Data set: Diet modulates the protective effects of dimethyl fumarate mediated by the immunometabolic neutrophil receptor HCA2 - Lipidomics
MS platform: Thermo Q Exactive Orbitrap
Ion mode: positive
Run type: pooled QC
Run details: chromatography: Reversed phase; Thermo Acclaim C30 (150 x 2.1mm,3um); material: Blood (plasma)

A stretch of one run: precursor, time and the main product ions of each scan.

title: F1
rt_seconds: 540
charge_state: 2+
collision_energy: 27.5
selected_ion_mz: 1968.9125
idx | Mass | Abund (%)
--- | --- | ---
1 | 597.491 | 22
2 | 621.487 | 80
3 | 622.491 | 42
4 | 647.503 | 28
5 | 648.509 | 21
6 | 721.485 | 23
7 | 745.484 | 46
8 | 746.481 | 31
9 | 771.500 | 17
10 | 780.563 | 31
11 | 782.572 | 100
12 | 783.570 | 35
13 | 804.557 | 65
14 | 805.552 | 43
15 | 806.560 | 17
16 | 808.596 | 31
17 | 830.574 | 29
18 | 831.582 | 17

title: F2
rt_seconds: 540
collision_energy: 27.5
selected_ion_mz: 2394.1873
idx | Mass | Abund (%)
--- | --- | ---
1 | 184.074 | 46
2 | 185.076 | 5
3 | 198.089 | 13
4 | 526.334 | 5
5 | 599.507 | 10
6 | 621.488 | 100
7 | 622.494 | 17
8 | 647.503 | 54
9 | 648.510 | 13
10 | 745.482 | 51
11 | 746.493 | 8
12 | 771.493 | 19
13 | 804.553 | 47
14 | 805.559 | 13
15 | 830.570 | 28
16 | 831.591 | 5
17 | 1242.538 | 6
18 | 2046.513 | 5

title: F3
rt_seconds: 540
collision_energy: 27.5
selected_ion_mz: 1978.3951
idx | Mass | Abund (%)
--- | --- | ---
1 | 146.983 | 29
2 | 184.074 | 25
3 | 198.090 | 12
4 | 597.494 | 15
5 | 599.510 | 10
6 | 621.488 | 100
7 | 622.491 | 25
8 | 623.494 | 5
9 | 647.503 | 24
10 | 648.508 | 5
11 | 721.490 | 7
12 | 745.478 | 41
13 | 746.487 | 12
14 | 771.502 | 11
15 | 780.556 | 10
16 | 804.554 | 38
17 | 805.563 | 12
18 | 830.573 | 10

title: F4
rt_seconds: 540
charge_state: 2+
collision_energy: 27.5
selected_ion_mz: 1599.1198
idx | Mass | Abund (%)
--- | --- | ---
1 | 239.745 | 6
2 | 251.691 | 6
3 | 276.154 | 6
4 | 305.300 | 6
5 | 621.489 | 100
6 | 622.496 | 9
7 | 647.504 | 37
8 | 745.484 | 63
9 | 771.501 | 21
10 | 795.943 | 9
11 | 804.553 | 71
12 | 805.559 | 12
13 | 808.585 | 15
14 | 809.594 | 13
15 | 830.571 | 22
16 | 831.576 | 9
17 | 1692.824 | 9
18 | 2075.512 | 10

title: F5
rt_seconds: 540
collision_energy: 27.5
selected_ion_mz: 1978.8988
idx | Mass | Abund (%)
--- | --- | ---
1 | 146.982 | 35
2 | 184.074 | 28
3 | 198.090 | 15
4 | 489.243 | 5
5 | 597.488 | 20
6 | 599.505 | 9
7 | 621.488 | 100
8 | 622.493 | 33
9 | 647.503 | 33
10 | 648.509 | 9
11 | 721.483 | 12
12 | 745.481 | 44
13 | 746.479 | 16
14 | 771.498 | 12
15 | 780.557 | 10
16 | 804.557 | 39
17 | 805.562 | 11
18 | 830.572 | 13

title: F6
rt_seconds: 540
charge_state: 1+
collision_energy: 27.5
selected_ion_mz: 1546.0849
idx | Mass | Abund (%)
--- | --- | ---
1 | 125.000 | 4
2 | 146.982 | 8
3 | 184.074 | 100
4 | 185.077 | 6
5 | 356.228 | 5
6 | 513.311 | 4
7 | 621.488 | 25
8 | 622.492 | 22
9 | 679.231 | 5
10 | 745.477 | 10
11 | 804.559 | 6
12 | 805.560 | 6
13 | 887.957 | 5
14 | 995.880 | 6

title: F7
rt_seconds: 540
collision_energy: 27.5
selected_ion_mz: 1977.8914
idx | Mass | Abund (%)
--- | --- | ---
1 | 146.982 | 17
2 | 184.074 | 52
3 | 198.090 | 12
4 | 526.337 | 9
5 | 597.489 | 14
6 | 621.488 | 100
7 | 622.493 | 23
8 | 647.508 | 27
9 | 721.485 | 8
10 | 745.481 | 39
11 | 746.487 | 8
12 | 771.494 | 14
13 | 780.559 | 9
14 | 804.552 | 34
15 | 805.549 | 11
16 | 882.384 | 7
17 | 994.012 | 6
18 | 1217.947 | 7

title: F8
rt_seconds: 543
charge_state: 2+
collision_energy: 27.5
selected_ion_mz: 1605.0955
idx | Mass | Abund (%)
--- | --- | ---
1 | 244.820 | 55
2 | 276.713 | 67
3 | 314.373 | 68
4 | 323.808 | 55
5 | 653.826 | 72
6 | 878.712 | 76
7 | 987.543 | 94
8 | 1397.034 | 86
9 | 1599.317 | 100

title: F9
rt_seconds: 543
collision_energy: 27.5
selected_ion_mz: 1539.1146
idx | Mass | Abund (%)
--- | --- | ---
1 | 146.982 | 95
2 | 184.074 | 97
3 | 198.090 | 11
4 | 465.237 | 5
5 | 575.507 | 30
6 | 576.508 | 15
7 | 597.488 | 100
8 | 598.491 | 50
9 | 721.481 | 47
10 | 722.483 | 27
11 | 780.554 | 42
12 | 781.557 | 28

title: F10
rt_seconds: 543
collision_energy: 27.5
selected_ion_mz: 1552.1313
idx | Mass | Abund (%)
--- | --- | ---
1 | 146.982 | 19
2 | 184.074 | 100
3 | 185.077 | 5
4 | 198.090 | 6
5 | 575.505 | 7
6 | 597.486 | 18
7 | 598.492 | 7
8 | 621.487 | 6
9 | 622.494 | 5
10 | 647.503 | 4
11 | 721.480 | 9
12 | 722.489 | 4
13 | 780.553 | 13

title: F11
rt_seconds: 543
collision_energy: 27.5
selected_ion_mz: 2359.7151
idx | Mass | Abund (%)
--- | --- | ---
1 | 184.074 | 96
2 | 198.089 | 28
3 | 335.657 | 25
4 | 348.909 | 24
5 | 452.238 | 22
6 | 473.748 | 25
7 | 563.811 | 29
8 | 597.491 | 100
9 | 598.495 | 38
10 | 647.507 | 79
11 | 657.394 | 25
12 | 721.485 | 66
13 | 753.673 | 27
14 | 771.503 | 48
15 | 780.557 | 41
16 | 781.555 | 41
17 | 904.055 | 29

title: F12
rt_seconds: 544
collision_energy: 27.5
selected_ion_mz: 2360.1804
idx | Mass | Abund (%)
--- | --- | ---
1 | 184.074 | 100
2 | 202.438 | 23
3 | 246.456 | 28
4 | 248.008 | 28
5 | 264.903 | 28
6 | 395.443 | 33
7 | 597.490 | 99
8 | 621.489 | 58
9 | 622.487 | 39
10 | 624.108 | 34
11 | 647.508 | 83
12 | 780.558 | 60
13 | 1336.831 | 42
14 | 1652.048 | 47
15 | 1664.579 | 40
16 | 2139.828 | 49
17 | 2144.116 | 44

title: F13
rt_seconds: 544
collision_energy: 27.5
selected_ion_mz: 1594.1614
idx | Mass | Abund (%)
--- | --- | ---
1 | 184.074 | 100
2 | 185.078 | 16

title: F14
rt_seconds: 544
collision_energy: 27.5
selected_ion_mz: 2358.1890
idx | Mass | Abund (%)
--- | --- | ---
1 | 184.074 | 100
2 | 240.370 | 43
3 | 325.609 | 40
4 | 361.591 | 44
5 | 367.683 | 40
6 | 540.574 | 52
7 | 597.489 | 55
8 | 769.119 | 49
9 | 865.565 | 55

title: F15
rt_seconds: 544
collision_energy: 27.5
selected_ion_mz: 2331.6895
idx | Mass | Abund (%)
--- | --- | ---
1 | 184.074 | 100
2 | 198.090 | 22
3 | 224.587 | 7
4 | 375.024 | 11
5 | 443.760 | 11
6 | 575.508 | 15
7 | 597.490 | 27
8 | 703.507 | 13
9 | 709.488 | 12
10 | 721.481 | 17

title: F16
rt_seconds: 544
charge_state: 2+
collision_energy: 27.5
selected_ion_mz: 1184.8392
idx | Mass | Abund (%)
--- | --- | ---
1 | 162.664 | 28
2 | 184.074 | 35
3 | 265.643 | 35
4 | 326.440 | 40
5 | 382.202 | 40
6 | 504.158 | 40
7 | 552.261 | 46
8 | 597.492 | 55
9 | 647.503 | 98
10 | 676.449 | 49
11 | 685.467 | 52
12 | 721.485 | 100
13 | 830.577 | 56
14 | 2154.874 | 63

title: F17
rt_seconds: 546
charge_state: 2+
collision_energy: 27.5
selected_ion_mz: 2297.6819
idx | Mass | Abund (%)
--- | --- | ---
1 | 575.506 | 12
2 | 576.510 | 4
3 | 597.488 | 62
4 | 598.491 | 26
5 | 721.481 | 56
6 | 722.484 | 26
7 | 723.486 | 4
8 | 758.574 | 6
9 | 772.584 | 4
10 | 780.555 | 100
11 | 781.558 | 49
12 | 782.561 | 11
13 | 1538.121 | 7
14 | 1539.123 | 9

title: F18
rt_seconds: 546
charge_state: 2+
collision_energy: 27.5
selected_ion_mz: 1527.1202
idx | Mass | Abund (%)
--- | --- | ---
1 | 478.332 | 14
2 | 502.331 | 30
3 | 503.336 | 6
4 | 575.507 | 21
5 | 576.505 | 9
6 | 597.488 | 86
7 | 598.492 | 34
8 | 721.482 | 72
9 | 722.484 | 27
10 | 758.572 | 46
11 | 759.574 | 21
12 | 772.592 | 5
13 | 780.554 | 100
14 | 781.558 | 46
15 | 782.558 | 5
16 | 1148.833 | 8
17 | 1149.343 | 5
18 | 1517.143 | 6

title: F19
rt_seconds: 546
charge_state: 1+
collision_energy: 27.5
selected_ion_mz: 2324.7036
idx | Mass | Abund (%)
--- | --- | ---
1 | 184.074 | 100
2 | 597.486 | 6
3 | 598.488 | 5
4 | 758.578 | 7
5 | 780.557 | 4

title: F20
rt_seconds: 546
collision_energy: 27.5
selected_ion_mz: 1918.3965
idx | Mass | Abund (%)
--- | --- | ---
1 | 146.982 | 49
2 | 184.074 | 27
3 | 198.090 | 13
4 | 465.241 | 6
5 | 575.506 | 29
6 | 576.510 | 10
7 | 597.488 | 100
8 | 598.491 | 39
9 | 599.497 | 7
10 | 721.482 | 57
11 | 722.484 | 25
12 | 780.556 | 61
13 | 781.559 | 27
14 | 782.559 | 6

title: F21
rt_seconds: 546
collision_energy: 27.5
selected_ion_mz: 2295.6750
idx | Mass | Abund (%)
--- | --- | ---
1 | 184.074 | 65
2 | 198.090 | 19
3 | 478.335 | 10
4 | 479.336 | 7
5 | 502.332 | 16
6 | 503.336 | 6
7 | 575.506 | 22
8 | 597.488 | 100
9 | 721.482 | 62
10 | 722.480 | 5
11 | 758.570 | 6
12 | 778.048 | 7
13 | 780.555 | 77
14 | 781.559 | 7
15 | 796.524 | 7
16 | 797.530 | 5
17 | 1157.321 | 6
18 | 1157.836 | 6

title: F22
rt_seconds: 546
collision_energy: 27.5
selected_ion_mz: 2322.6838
idx | Mass | Abund (%)
--- | --- | ---
1 | 184.074 | 76
2 | 198.090 | 22
3 | 575.505 | 27
4 | 576.508 | 9
5 | 597.488 | 100
6 | 598.490 | 46
7 | 599.499 | 8
8 | 623.500 | 8
9 | 647.506 | 22
10 | 648.510 | 13
11 | 721.482 | 63
12 | 722.486 | 27
13 | 771.498 | 8
14 | 780.556 | 77
15 | 781.557 | 35
16 | 782.561 | 11
17 | 806.567 | 7
18 | 830.579 | 12

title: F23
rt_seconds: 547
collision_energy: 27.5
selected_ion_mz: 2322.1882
idx | Mass | Abund (%)
--- | --- | ---
1 | 184.074 | 55
2 | 198.090 | 21
3 | 575.504 | 25
4 | 576.513 | 10
5 | 597.489 | 100
6 | 598.493 | 30
7 | 621.487 | 7
8 | 623.504 | 7
9 | 647.505 | 25
10 | 648.509 | 8
11 | 721.482 | 68
12 | 722.484 | 24
13 | 745.485 | 8
14 | 771.499 | 10
15 | 780.554 | 83
16 | 781.553 | 24
17 | 806.568 | 6
18 | 830.571 | 10

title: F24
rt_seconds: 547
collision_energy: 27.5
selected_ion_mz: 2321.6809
idx | Mass | Abund (%)
--- | --- | ---
1 | 184.074 | 52
2 | 198.090 | 17
3 | 575.505 | 24
4 | 576.508 | 7
5 | 597.488 | 100
6 | 598.492 | 29
7 | 621.490 | 11
8 | 623.508 | 8
9 | 647.504 | 21
10 | 721.480 | 70
11 | 721.598 | 7
12 | 722.486 | 16
13 | 771.500 | 12
14 | 780.557 | 85
15 | 781.560 | 24
16 | 820.841 | 8
17 | 830.578 | 8
18 | 2020.678 | 7

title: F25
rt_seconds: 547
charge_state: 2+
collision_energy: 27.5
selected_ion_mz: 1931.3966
idx | Mass | Abund (%)
--- | --- | ---
1 | 575.505 | 14
2 | 576.511 | 5
3 | 597.488 | 70
4 | 598.490 | 23
5 | 621.485 | 7
6 | 623.507 | 10
7 | 624.510 | 6
8 | 721.481 | 61
9 | 722.484 | 28
10 | 747.493 | 6
11 | 758.575 | 11
12 | 780.554 | 100
13 | 780.690 | 6
14 | 781.559 | 42
15 | 782.559 | 13
16 | 806.568 | 13
17 | 807.575 | 6
18 | 830.568 | 8

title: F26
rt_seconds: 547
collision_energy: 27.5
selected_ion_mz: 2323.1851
idx | Mass | Abund (%)
--- | --- | ---
1 | 184.074 | 96
2 | 198.089 | 22
3 | 575.505 | 30
4 | 576.515 | 8
5 | 597.488 | 100
6 | 598.492 | 59
7 | 623.503 | 15
8 | 647.502 | 21
9 | 648.509 | 12
10 | 721.481 | 66
11 | 722.485 | 27
12 | 723.481 | 9
13 | 747.498 | 9
14 | 771.514 | 8
15 | 780.554 | 68
16 | 781.558 | 38
17 | 782.553 | 9
18 | 830.562 | 9

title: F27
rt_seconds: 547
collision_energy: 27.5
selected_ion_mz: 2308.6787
idx | Mass | Abund (%)
--- | --- | ---
1 | 184.074 | 96
2 | 198.090 | 26
3 | 478.333 | 8
4 | 502.333 | 11
5 | 575.507 | 25
6 | 597.488 | 92
7 | 598.490 | 18
8 | 611.244 | 7
9 | 621.488 | 28
10 | 721.481 | 82
11 | 722.488 | 13
12 | 780.554 | 100
13 | 781.562 | 18
14 | 804.561 | 15
15 | 805.553 | 9
16 | 1388.145 | 9
17 | 1409.147 | 9
18 | 2025.783 | 11

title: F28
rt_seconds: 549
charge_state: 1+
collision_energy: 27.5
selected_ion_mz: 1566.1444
idx | Mass | Abund (%)
--- | --- | ---
1 | 184.074 | 100

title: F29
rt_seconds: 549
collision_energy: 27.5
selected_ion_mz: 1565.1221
idx | Mass | Abund (%)
--- | --- | ---
1 | 146.982 | 9
2 | 184.074 | 100
3 | 185.078 | 4
4 | 597.488 | 8
5 | 598.491 | 4
6 | 623.501 | 5
7 | 721.480 | 4

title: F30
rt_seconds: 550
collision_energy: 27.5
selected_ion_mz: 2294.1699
idx | Mass | Abund (%)
--- | --- | ---
1 | 184.074 | 78
2 | 198.089 | 69
3 | 478.268 | 19
4 | 478.330 | 75
5 | 502.332 | 100
6 | 503.338 | 23
7 | 575.508 | 39
8 | 649.430 | 22
9 | 777.539 | 45
10 | 778.052 | 38
11 | 796.523 | 27
12 | 797.532 | 18
13 | 820.527 | 19
14 | 920.510 | 19
15 | 1052.769 | 19
16 | 1156.322 | 42
17 | 1156.844 | 55
18 | 1157.326 | 27

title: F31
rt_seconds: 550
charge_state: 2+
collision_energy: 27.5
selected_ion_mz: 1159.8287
idx | Mass | Abund (%)
--- | --- | ---
1 | 465.238 | 4
2 | 575.505 | 25
3 | 576.511 | 7
4 | 597.488 | 100
5 | 598.491 | 28
6 | 721.482 | 61
7 | 722.484 | 18
8 | 780.556 | 71
9 | 781.558 | 24

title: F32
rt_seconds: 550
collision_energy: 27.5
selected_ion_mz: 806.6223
idx | Mass | Abund (%)
--- | --- | ---
1 | 86.097 | 11
2 | 146.982 | 17
3 | 184.074 | 100
4 | 623.503 | 8

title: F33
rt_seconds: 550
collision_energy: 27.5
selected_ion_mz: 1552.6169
idx | Mass | Abund (%)
--- | --- | ---
1 | 146.982 | 77
2 | 184.074 | 100
3 | 198.089 | 14
4 | 575.508 | 37
5 | 576.509 | 15
6 | 597.488 | 93
7 | 598.492 | 48
8 | 599.497 | 8
9 | 601.520 | 10
10 | 623.504 | 30
11 | 624.511 | 15
12 | 721.480 | 47
13 | 722.486 | 26
14 | 748.507 | 10
15 | 780.556 | 39
16 | 781.560 | 24
17 | 782.563 | 9
18 | 807.574 | 9

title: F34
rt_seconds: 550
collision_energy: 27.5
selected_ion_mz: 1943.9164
idx | Mass | Abund (%)
--- | --- | ---
1 | 146.982 | 70
2 | 184.074 | 51
3 | 198.089 | 17
4 | 575.504 | 31
5 | 576.512 | 12
6 | 597.488 | 100
7 | 598.494 | 45
8 | 623.505 | 29
9 | 624.508 | 10
10 | 647.506 | 17
11 | 648.513 | 11
12 | 721.480 | 54
13 | 722.481 | 21
14 | 747.502 | 19
15 | 771.494 | 9
16 | 780.553 | 61
17 | 781.557 | 23
18 | 806.573 | 20

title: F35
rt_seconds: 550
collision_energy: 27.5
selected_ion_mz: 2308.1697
idx | Mass | Abund (%)
--- | --- | ---
1 | 184.074 | 75
2 | 198.090 | 54
3 | 478.332 | 31
4 | 502.328 | 48
5 | 575.506 | 38
6 | 597.487 | 100
7 | 598.497 | 22
8 | 621.488 | 15
9 | 721.481 | 92
10 | 722.490 | 21
11 | 745.480 | 19
12 | 778.044 | 14
13 | 780.555 | 86
14 | 796.523 | 23
15 | 1156.842 | 17
16 | 1157.841 | 15
17 | 1170.342 | 15
18 | 1663.977 | 17

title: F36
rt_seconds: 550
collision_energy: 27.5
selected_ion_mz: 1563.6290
idx | Mass | Abund (%)
--- | --- | ---
1 | 146.982 | 31
2 | 184.074 | 100
3 | 198.090 | 7
4 | 575.509 | 8
5 | 597.488 | 37
6 | 598.492 | 5
7 | 621.494 | 9
8 | 622.496 | 8
9 | 623.509 | 13
10 | 647.505 | 5
11 | 721.483 | 16
12 | 780.560 | 16
13 | 1020.129 | 5

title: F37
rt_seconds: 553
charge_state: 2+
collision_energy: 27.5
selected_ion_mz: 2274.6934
idx | Mass | Abund (%)
--- | --- | ---
1 | 758.573 | 100
2 | 759.573 | 24
3 | 772.589 | 4
4 | 1516.131 | 18
5 | 1517.147 | 15
6 | 3345.699 | 5
7 | 3646.957 | 5
8 | 3751.781 | 5

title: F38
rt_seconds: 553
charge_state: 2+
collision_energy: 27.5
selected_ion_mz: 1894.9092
idx | Mass | Abund (%)
--- | --- | ---
1 | 265.086 | 6
2 | 322.242 | 5
3 | 330.309 | 6
4 | 758.572 | 100
5 | 759.579 | 28
6 | 1199.099 | 8
7 | 1516.127 | 22
8 | 1517.145 | 18
9 | 2307.828 | 9
10 | 3422.322 | 9

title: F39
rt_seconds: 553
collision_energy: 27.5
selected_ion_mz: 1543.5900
idx | Mass | Abund (%)
--- | --- | ---
1 | 184.074 | 100
2 | 185.077 | 7

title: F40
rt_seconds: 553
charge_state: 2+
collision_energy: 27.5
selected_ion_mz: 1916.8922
idx | Mass | Abund (%)
--- | --- | ---
1 | 575.506 | 15
2 | 576.508 | 5
3 | 597.488 | 68
4 | 598.491 | 18
5 | 721.481 | 60
6 | 722.485 | 17
7 | 780.555 | 100
8 | 781.558 | 31
9 | 1538.120 | 7
10 | 1539.136 | 4

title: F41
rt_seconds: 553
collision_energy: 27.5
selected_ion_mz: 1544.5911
idx | Mass | Abund (%)
--- | --- | ---
1 | 184.074 | 100
2 | 185.078 | 12

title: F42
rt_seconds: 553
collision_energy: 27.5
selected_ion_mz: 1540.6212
idx | Mass | Abund (%)
--- | --- | ---
1 | 146.982 | 7
2 | 184.074 | 100
3 | 597.487 | 4

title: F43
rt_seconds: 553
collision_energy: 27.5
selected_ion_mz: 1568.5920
idx | Mass | Abund (%)
--- | --- | ---
1 | 184.074 | 100

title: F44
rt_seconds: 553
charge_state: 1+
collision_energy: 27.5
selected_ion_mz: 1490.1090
idx | Mass | Abund (%)
--- | --- | ---
1 | 184.074 | 100

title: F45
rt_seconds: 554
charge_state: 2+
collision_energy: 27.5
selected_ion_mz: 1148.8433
idx | Mass | Abund (%)
--- | --- | ---
1 | 168.200 | 10
2 | 184.074 | 100
3 | 339.059 | 15
4 | 365.769 | 18
5 | 416.533 | 16
6 | 507.322 | 25
7 | 507.389 | 31
8 | 597.487 | 24
9 | 776.784 | 19
10 | 780.554 | 21

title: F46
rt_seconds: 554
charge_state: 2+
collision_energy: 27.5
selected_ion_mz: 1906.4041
idx | Mass | Abund (%)
--- | --- | ---
1 | 261.965 | 8
2 | 478.331 | 12
3 | 502.330 | 18
4 | 521.606 | 10
5 | 575.509 | 15
6 | 578.216 | 12
7 | 597.492 | 57
8 | 598.495 | 11
9 | 721.481 | 55
10 | 758.576 | 30
11 | 780.553 | 100
12 | 781.562 | 22

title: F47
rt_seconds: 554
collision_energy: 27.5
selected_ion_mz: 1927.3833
idx | Mass | Abund (%)
--- | --- | ---
1 | 184.074 | 100
2 | 198.090 | 45
3 | 478.330 | 51
4 | 502.331 | 86
5 | 503.335 | 14
6 | 575.506 | 26
7 | 601.530 | 9
8 | 649.423 | 9
9 | 664.268 | 14
10 | 777.550 | 21
11 | 790.557 | 9
12 | 796.524 | 22
13 | 1052.766 | 9
14 | 1156.331 | 21
15 | 1156.810 | 11
16 | 1169.340 | 16
17 | 1169.842 | 11
18 | 1810.704 | 9

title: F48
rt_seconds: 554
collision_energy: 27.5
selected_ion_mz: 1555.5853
idx | Mass | Abund (%)
--- | --- | ---
1 | 125.000 | 5
2 | 146.982 | 9
3 | 184.074 | 100
4 | 185.077 | 11
5 | 198.091 | 15
6 | 478.329 | 14
7 | 502.330 | 37
8 | 503.335 | 11
9 | 575.506 | 7
10 | 597.487 | 5
11 | 598.489 | 6
12 | 721.489 | 6
13 | 781.559 | 6

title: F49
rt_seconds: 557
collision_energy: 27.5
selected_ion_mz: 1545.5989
idx | Mass | Abund (%)
--- | --- | ---
1 | 184.074 | 100
2 | 185.078 | 17
3 | 186.079 | 6

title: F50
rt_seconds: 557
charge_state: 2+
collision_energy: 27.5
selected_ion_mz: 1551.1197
idx | Mass | Abund (%)
--- | --- | ---
1 | 575.506 | 22
2 | 576.511 | 5
3 | 597.488 | 93
4 | 598.491 | 23
5 | 601.522 | 8
6 | 623.503 | 30
7 | 624.506 | 6
8 | 721.481 | 72
9 | 722.484 | 18
10 | 747.496 | 22
11 | 748.494 | 7
12 | 780.555 | 100
13 | 781.557 | 25
14 | 806.570 | 32
15 | 807.573 | 8

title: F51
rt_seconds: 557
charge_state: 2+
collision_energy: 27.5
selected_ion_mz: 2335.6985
idx | Mass | Abund (%)
--- | --- | ---
1 | 465.241 | 5
2 | 575.506 | 14
3 | 597.488 | 65
4 | 598.490 | 18
5 | 601.523 | 9
6 | 623.503 | 62
7 | 624.508 | 13
8 | 721.480 | 56
9 | 722.484 | 19
10 | 747.498 | 54
11 | 748.502 | 14
12 | 780.555 | 100
13 | 781.557 | 36
14 | 782.560 | 5
15 | 806.571 | 80
16 | 807.574 | 27
17 | 1564.146 | 12
18 | 1565.137 | 6

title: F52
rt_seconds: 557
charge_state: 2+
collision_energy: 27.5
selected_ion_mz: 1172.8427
idx | Mass | Abund (%)
--- | --- | ---
1 | 198.090 | 4
2 | 465.243 | 4
3 | 575.505 | 22
4 | 576.508 | 7
5 | 597.488 | 100
6 | 598.491 | 27
7 | 601.521 | 11
8 | 623.504 | 49
9 | 624.508 | 16
10 | 721.481 | 64
11 | 722.484 | 21
12 | 747.497 | 30
13 | 748.501 | 12
14 | 780.554 | 73
15 | 781.558 | 27
16 | 806.571 | 33
17 | 807.564 | 12

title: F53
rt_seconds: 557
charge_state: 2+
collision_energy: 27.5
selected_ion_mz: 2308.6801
idx | Mass | Abund (%)
--- | --- | ---
1 | 575.506 | 11
2 | 597.487 | 56
3 | 598.492 | 14
4 | 623.503 | 15
5 | 721.481 | 52
6 | 722.487 | 16
7 | 747.494 | 11
8 | 772.588 | 5
9 | 780.412 | 4
10 | 780.556 | 100
11 | 781.559 | 24
12 | 806.569 | 19
13 | 807.577 | 7
14 | 1538.123 | 8
15 | 1539.107 | 4
16 | 1564.135 | 5

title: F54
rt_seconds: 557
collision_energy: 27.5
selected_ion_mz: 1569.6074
idx | Mass | Abund (%)
--- | --- | ---
1 | 184.074 | 100
2 | 185.078 | 7

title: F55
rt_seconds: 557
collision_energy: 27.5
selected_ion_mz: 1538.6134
idx | Mass | Abund (%)
--- | --- | ---
1 | 146.982 | 71
2 | 184.074 | 6
3 | 198.090 | 7
4 | 465.239 | 5
5 | 575.506 | 25
6 | 597.488 | 100
7 | 598.492 | 11
8 | 721.481 | 50
9 | 722.483 | 5
10 | 780.555 | 45
11 | 781.556 | 5

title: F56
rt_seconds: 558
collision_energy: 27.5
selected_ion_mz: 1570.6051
idx | Mass | Abund (%)
--- | --- | ---
1 | 184.074 | 100
2 | 185.078 | 12

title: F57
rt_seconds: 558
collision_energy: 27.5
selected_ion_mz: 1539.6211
idx | Mass | Abund (%)
--- | --- | ---
1 | 146.982 | 59
2 | 184.074 | 100
3 | 198.090 | 8
4 | 465.237 | 4
5 | 575.505 | 17
6 | 576.509 | 9
7 | 597.488 | 52
8 | 598.491 | 37
9 | 599.494 | 5
10 | 721.480 | 27
11 | 722.483 | 21
12 | 780.554 | 23
13 | 781.559 | 19
14 | 782.566 | 5

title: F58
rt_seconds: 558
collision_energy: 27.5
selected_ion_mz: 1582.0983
idx | Mass | Abund (%)
--- | --- | ---
1 | 146.982 | 8
2 | 184.074 | 100
3 | 185.077 | 4
4 | 198.089 | 10
5 | 502.332 | 19
6 | 504.349 | 9
7 | 507.203 | 6
8 | 597.491 | 10
9 | 601.522 | 5
10 | 623.501 | 7
11 | 624.510 | 4
12 | 767.047 | 5
13 | 841.742 | 5
14 | 987.292 | 4

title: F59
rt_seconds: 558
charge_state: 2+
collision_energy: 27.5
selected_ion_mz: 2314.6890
idx | Mass | Abund (%)
--- | --- | ---
1 | 594.241 | 12
2 | 597.487 | 60
3 | 598.493 | 28
4 | 623.505 | 42
5 | 721.481 | 46
6 | 722.486 | 25
7 | 747.499 | 24
8 | 758.580 | 53
9 | 759.585 | 20
10 | 780.553 | 100
11 | 781.561 | 47
12 | 782.557 | 16
13 | 784.592 | 46
14 | 785.605 | 20
15 | 806.571 | 57
16 | 807.571 | 32
17 | 808.585 | 18
18 | 4009.815 | 15

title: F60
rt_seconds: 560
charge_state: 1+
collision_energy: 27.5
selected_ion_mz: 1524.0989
idx | Mass | Abund (%)
--- | --- | ---
1 | 184.074 | 100
